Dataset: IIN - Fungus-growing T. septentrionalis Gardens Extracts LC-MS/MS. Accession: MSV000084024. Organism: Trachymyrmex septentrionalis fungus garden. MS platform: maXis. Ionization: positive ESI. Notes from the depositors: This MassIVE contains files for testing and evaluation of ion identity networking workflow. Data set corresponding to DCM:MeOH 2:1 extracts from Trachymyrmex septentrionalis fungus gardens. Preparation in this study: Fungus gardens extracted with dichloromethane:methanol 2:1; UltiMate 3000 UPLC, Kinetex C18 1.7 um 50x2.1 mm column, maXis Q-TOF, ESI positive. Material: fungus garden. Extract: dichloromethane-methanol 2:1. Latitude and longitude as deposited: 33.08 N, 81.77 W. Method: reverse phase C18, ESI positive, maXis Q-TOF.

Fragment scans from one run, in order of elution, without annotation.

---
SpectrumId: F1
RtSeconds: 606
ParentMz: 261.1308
mass: [133.977, 150.101, 192.076, 202.857, 228.878, 232.879, 261.129]
i: [7, 14, 10, 13, 7, 12, 100]

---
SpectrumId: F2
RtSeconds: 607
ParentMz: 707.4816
mass: [185.971, 209.074, 235.089, 261.184, 316.153, 325.204, 326.201, 339.153, 377.340, 476.189, 481.295, 496.286, 533.400, 606.475, 639.507, 640.503, 705.438, 705.529]
i: [12, 12, 14, 16, 13, 29, 15, 14, 12, 12, 12, 18, 14, 15, 100, 67, 15, 39]

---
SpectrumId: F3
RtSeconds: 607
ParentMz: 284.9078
mass: [115.960, 116.968, 117.963, 159.090, 174.907, 176.870, 192.867, 202.865, 210.876, 215.893, 217.892, 228.894, 230.865, 233.914, 236.894, 238.879, 262.897, 283.175]
i: [45, 14, 13, 13, 14, 15, 19, 29, 14, 35, 20, 39, 100, 14, 13, 23, 17, 13]

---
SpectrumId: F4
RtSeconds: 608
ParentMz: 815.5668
mass: [107.081, 116.067, 138.050, 236.031, 237.032, 350.186, 424.265, 438.262, 452.333, 576.488, 598.504, 599.508, 600.505, 601.518, 602.518, 603.317, 611.460, 622.061]
i: [12, 25, 14, 100, 65, 14, 14, 13, 13, 17, 23, 16, 16, 93, 34, 12, 12, 13]

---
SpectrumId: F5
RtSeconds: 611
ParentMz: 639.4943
mass: [162.906, 167.995, 184.210, 186.992, 187.112, 236.029, 253.154, 257.226, 264.235, 303.237, 337.279, 354.227, 355.075, 399.373, 438.296, 531.961, 550.208, 561.020]
i: [45, 52, 53, 59, 68, 48, 100, 59, 48, 42, 67, 64, 41, 43, 58, 39, 46, 48]

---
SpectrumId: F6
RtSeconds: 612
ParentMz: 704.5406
mass: [190.124, 245.111, 276.150, 286.136, 287.140, 304.161, 322.168, 323.175, 350.159, 351.157, 434.289, 435.300, 462.276, 546.428, 592.435, 639.501, 640.526, 704.548]
i: [51, 23, 20, 67, 17, 45, 88, 30, 45, 28, 100, 23, 28, 32, 20, 29, 20, 78]

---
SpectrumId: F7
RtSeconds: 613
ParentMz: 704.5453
mass: [190.121, 245.113, 281.143, 286.137, 287.149, 304.153, 305.142, 322.165, 323.158, 350.154, 351.155, 434.304, 462.272, 462.315, 480.289, 546.386, 702.561, 702.619]
i: [28, 28, 13, 86, 13, 56, 12, 100, 33, 40, 15, 35, 34, 13, 13, 13, 13, 13]

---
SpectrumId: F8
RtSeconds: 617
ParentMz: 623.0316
mass: [125.988, 329.959, 331.959, 332.937, 333.952, 351.960, 353.954, 393.970, 394.974, 413.980, 415.970, 455.984, 475.992, 477.987, 540.005, 541.003, 558.014, 623.032]
i: [9, 8, 7, 8, 8, 9, 7, 34, 7, 11, 17, 16, 20, 43, 86, 11, 31, 100]

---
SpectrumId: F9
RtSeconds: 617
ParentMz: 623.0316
mass: [269.932, 291.938, 331.962, 332.940, 354.939, 393.969, 394.967, 413.976, 414.977, 415.965, 455.988, 475.986, 477.993, 538.006, 540.008, 541.018, 558.012, 559.024]
i: [10, 16, 12, 9, 8, 24, 11, 20, 8, 9, 19, 22, 31, 9, 100, 10, 44, 10]

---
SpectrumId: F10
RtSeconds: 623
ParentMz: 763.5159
mass: [98.064, 98.074, 99.068, 101.068, 101.109, 102.127, 103.075, 120.964, 164.009, 269.962, 551.317, 552.194, 599.487, 607.250, 607.377, 621.482, 622.489, 664.333]
i: [8, 8, 6, 100, 7, 10, 7, 8, 24, 6, 6, 7, 10, 6, 9, 24, 11, 14]

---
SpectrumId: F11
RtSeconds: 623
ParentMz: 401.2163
mass: [137.092, 147.118, 177.984, 210.068, 224.072, 234.032, 248.080, 279.081, 298.964, 313.023, 325.142, 340.164, 344.665, 352.679, 353.179, 353.675, 353.899, 368.991]
i: [11, 10, 15, 13, 10, 10, 10, 13, 14, 11, 13, 11, 17, 100, 50, 65, 9, 12]

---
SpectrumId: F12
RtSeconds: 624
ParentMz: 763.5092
mass: [98.071, 101.070, 102.074, 120.959, 164.008, 361.150, 439.234, 553.332, 592.246, 599.501, 621.475, 622.486, 663.296, 664.325, 719.436, 720.460, 726.418, 759.517]
i: [9, 100, 15, 15, 40, 7, 11, 8, 8, 17, 23, 16, 7, 9, 14, 12, 7, 7]
